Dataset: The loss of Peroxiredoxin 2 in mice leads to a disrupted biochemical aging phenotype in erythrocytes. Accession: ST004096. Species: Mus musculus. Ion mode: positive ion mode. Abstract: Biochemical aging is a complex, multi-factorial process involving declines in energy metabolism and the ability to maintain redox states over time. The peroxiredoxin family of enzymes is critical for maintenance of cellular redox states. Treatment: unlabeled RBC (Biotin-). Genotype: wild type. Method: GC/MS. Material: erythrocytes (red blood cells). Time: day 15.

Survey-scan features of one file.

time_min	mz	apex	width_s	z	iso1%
14.72	338.8	1.1e5	2	-	-
14.72	286.4	1.1e5	1	-	-
14.72	415.2	1.1e5	3	-	-
14.72	285.2	1.1e5	1	-	-
14.72	363.7	1.0e5	2	-	-
14.72	250.0	1.0e5	1	-	-
14.72	88.6	1.0e5	2	-	-
14.72	316.5	9.8e4	2	-	-
14.72	430.2	9.3e4	2	-	-
14.72	267.8	9.2e4	2	-	-
14.72	237.4	8.9e4	2	-	-
14.72	298.1	8.8e4	2	-	-
14.72	441.1	8.8e4	2	-	-
14.72	271.2	8.7e4	1	-	-
14.72	346.6	8.4e4	1	-	-
14.72	297.3	8.3e4	2	-	-
14.72	288.5	8.2e4	2	-	-
14.72	401.3	7.6e4	2	-	-
14.72	88.1	7.2e4	2	-	-
14.72	240.2	7.1e4	2	-	-
14.72	414.6	6.1e4	2	-	-
14.72	278.7	5.9e4	2	-	-
14.72	318.3	5.9e4	1	-	-
14.72	337.3	5.9e4	2	-	-
14.73	66.1	2.8e5	2	-	-
14.73	283.2	2.7e5	2	1	29
14.73	90.0	2.0e5	2	-	-
14.73	324.4	2.0e5	1	-	-
14.73	65.1	1.9e5	2	-	-
14.73	351.6	1.6e5	2	-	-
14.73	272.3	1.5e5	1	-	-
14.73	364.5	1.4e5	2	-	-
14.73	226.3	1.3e5	1	-	-
14.73	345.5	1.2e5	2	-	-
14.73	270.3	7.7e4	3	-	-
14.73	304.4	7.3e4	3	-	-
14.74	267.1	1.7e5	4	-	-
14.75	325.8	6.4e4	1	-	-
14.75	134.6	7.7e4	1	-	-
14.76	265.6	8.7e4	2	-	-
14.76	220.7	7.9e4	2	-	-
14.78	415.2	9.1e4	3	1	36
14.78	251.0	5.9e4	2	-	-
14.80	132.5	1.2e5	3	-	-
14.80	190.5	1.1e5	2	-	-
14.80	163.0	9.5e4	1	1	21
14.80	131.4	8.9e4	2	-	-
14.80	204.5	6.2e4	1	-	-
14.80	94.6	5.8e4	2	-	-
14.81	202.8	6.6e4	6	-	-
14.81	146.4	1.5e5	4	-	-
14.81	204.2	8.2e4	1	-	-
14.81	210.1	7.0e4	4	-	-
14.81	266.0	5.9e4	3	-	-
14.82	280.5	1.0e5	2	-	-
14.82	249.1	9.4e4	1	-	-
14.82	179.2	6.9e4	2	-	-
14.82	190.1	6.1e4	2	-	-
14.83	144.9	8.0e4	2	-	-
14.83	71.4	6.7e4	3	-	-
14.83	324.4	6.3e4	2	-	-
14.84	280.1	1.2e5	4	-	-
14.84	80.7	8.2e4	2	-	-
14.84	251.0	7.5e4	3	-	-
14.84	339.9	5.9e4	2	-	-
14.85	78.9	6.2e4	2	-	-
14.85	356.4	5.8e4	1	-	-
14.86	299.2	8.6e4	3	-	-
14.86	401.1	7.8e4	3	-	-
14.86	344.1	6.0e4	2	-	-
14.86	264.8	8.5e4	3	-	-
14.86	266.6	6.4e4	4	-	-
14.86	249.1	9.8e4	2	-	-
14.87	97.0	6.1e4	2	-	-
14.87	313.4	5.8e4	2	-	-
14.87	72.2	2.1e5	2	-	-
14.88	204.8	8.1e4	3	-	-
14.88	415.2	1.2e5	5	-	-
14.88	59.1	9.7e4	5	-	-
14.89	268.1	9.2e4	2	-	-
14.89	192.1	1.1e5	2	-	-
14.91	313.2	6.3e4	2	-	-
14.91	78.1	6.0e4	2	-	-
14.91	340.5	1.4e5	2	-	-
14.91	249.0	1.0e5	2	-	-
14.91	295.1	8.2e4	2	-	-
14.91	325.8	6.2e4	2	-	-
14.92	205.9	2.3e5	3	-	-
14.92	203.9	7.2e4	2	-	-
14.92	69.0	6.7e4	3	-	-
14.92	72.0	9.3e4	3	-	-
14.92	339.5	6.9e4	2	-	-
14.93	266.8	1.3e5	2	-	-
14.93	165.0	7.5e4	2	-	-
14.94	285.1	6.1e4	3	-	-
14.94	146.3	1.3e5	6	-	-
14.95	280.0	9.5e4	4	-	-
14.95	69.3	6.3e4	3	-	-
14.95	326.1	8.6e4	1	-	-
14.95	176.8	7.4e4	1	-	-
14.96	204.2	6.1e4	5	-	-
14.96	325.2	8.4e4	2	-	-
14.96	96.9	7.7e4	4	-	-
14.96	77.1	7.5e4	2	-	-
14.96	210.1	7.4e4	2	-	-
14.96	222.1	6.9e4	5	-	-
14.96	252.2	6.5e4	2	-	-
14.96	399.0	6.3e4	3	-	-
14.97	265.2	1.3e5	4	-	-
14.97	269.2	7.8e4	3	-	-
14.97	357.1	6.0e4	1	-	-
14.98	119.0	9.7e4	5	-	-
14.98	220.7	9.6e4	1	-	-
14.99	117.1	9.8e4	4	-	-
14.99	121.0	7.6e4	2	-	-
14.99	280.0	1.5e5	1	-	-
14.99	149.1	1.2e5	5	-	-
14.99	382.5	9.2e4	1	1	41
14.99	131.2	8.7e4	9	-	-
14.99	119.2	8.3e4	2	-	-
14.99	71.8	7.9e4	4	-	-
14.99	145.2	7.1e4	2	-	-
15.00	57.1	1.1e5	1	-	-
15.00	55.1	1.1e5	2	-	-
15.00	177.1	1.1e5	2	-	-
15.00	95.1	1.0e5	2	-	-
15.00	190.5	9.0e4	2	-	-
15.00	67.1	7.1e4	1	-	-
15.00	367.3	5.8e4	1	-	-
15.00	132.8	1.8e5	3	-	-
15.00	129.1	1.3e5	2	-	-
15.00	163.2	1.0e5	1	-	-
15.00	105.1	9.7e4	1	-	-
15.00	326.4	8.9e4	3	-	-
15.00	81.2	7.9e4	2	-	-
15.00	71.1	7.4e4	3	-	-
15.00	251.0	6.9e4	2	-	-
15.00	93.1	6.7e4	4	-	-
15.00	128.2	6.0e4	1	-	-
15.00	155.2	6.2e4	1	-	-
15.00	87.1	5.8e4	3	-	-
15.01	355.6	7.7e4	1	-	-
15.02	83.2	5.9e4	2	-	-
15.02	203.2	7.6e4	3	-	-
15.02	299.2	6.5e4	2	-	-
15.02	189.6	5.9e4	2	-	-
15.03	67.1	8.2e4	1	-	-
15.03	266.2	6.7e4	5	-	-
15.03	222.1	8.9e4	1	-	-
15.04	324.8	1.3e5	2	-	-
15.04	134.9	9.5e4	2	-	-
15.04	96.6	9.3e4	2	-	-
15.04	219.1	6.4e4	3	-	-
15.04	131.4	6.1e4	1	-	-
15.05	268.0	6.2e4	3	-	-
15.05	134.1	7.5e4	2	-	-
15.05	340.1	6.4e4	2	-	-
15.05	204.3	6.2e4	5	-	-
15.05	328.2	5.8e4	4	-	-
15.06	313.2	7.4e4	1	-	-
15.06	132.1	7.8e4	5	-	-
15.07	205.2	1.8e5	6	-	-
15.07	429.2	1.8e5	5	-	-
15.07	328.6	8.4e4	2	-	-
15.07	415.1	7.3e4	3	-	-
15.07	325.0	1.7e5	10	-	-
15.07	284.2	8.0e4	2	-	-
15.07	103.0	7.1e4	1	-	-
15.07	210.1	7.0e4	1	-	-
15.07	176.2	5.8e4	2	-	-
15.08	356.0	7.9e4	2	-	-
15.08	299.1	6.0e4	2	-	-
15.09	77.0	8.1e4	2	-	-
15.09	67.0	6.6e4	2	-	-
15.10	210.2	8.5e4	1	-	-
15.10	132.7	1.7e5	3	-	-
15.10	265.1	1.6e5	4	-	-
15.10	129.1	7.0e4	2	-	-
15.10	148.1	1.3e5	4	-	-
15.10	280.3	1.2e5	2	-	-
15.10	119.2	6.6e4	2	-	-
15.10	431.2	6.4e4	2	-	-
15.11	343.1	1.4e5	2	-	-
15.11	72.1	1.2e5	3	-	-
15.11	340.1	8.7e4	3	-	-
15.12	354.7	7.8e4	3	-	-
15.12	356.3	6.9e4	4	-	-
15.12	357.2	5.9e4	5	-	-
15.12	340.6	2.0e5	2	-	-
15.13	268.0	7.6e4	2	-	-
15.13	71.3	6.4e4	2	-	-
15.14	326.1	7.0e4	1	-	-
15.14	96.8	6.6e4	2	-	-
15.14	280.2	7.5e4	1	-	-
15.15	162.3	8.4e4	1	-	-
15.15	131.1	6.8e4	4	-	-
15.15	400.3	5.8e4	3	-	-
15.15	55.2	6.6e4	2	-	-
15.15	203.1	7.0e4	2	-	-
15.16	340.5	1.1e5	1	-	-
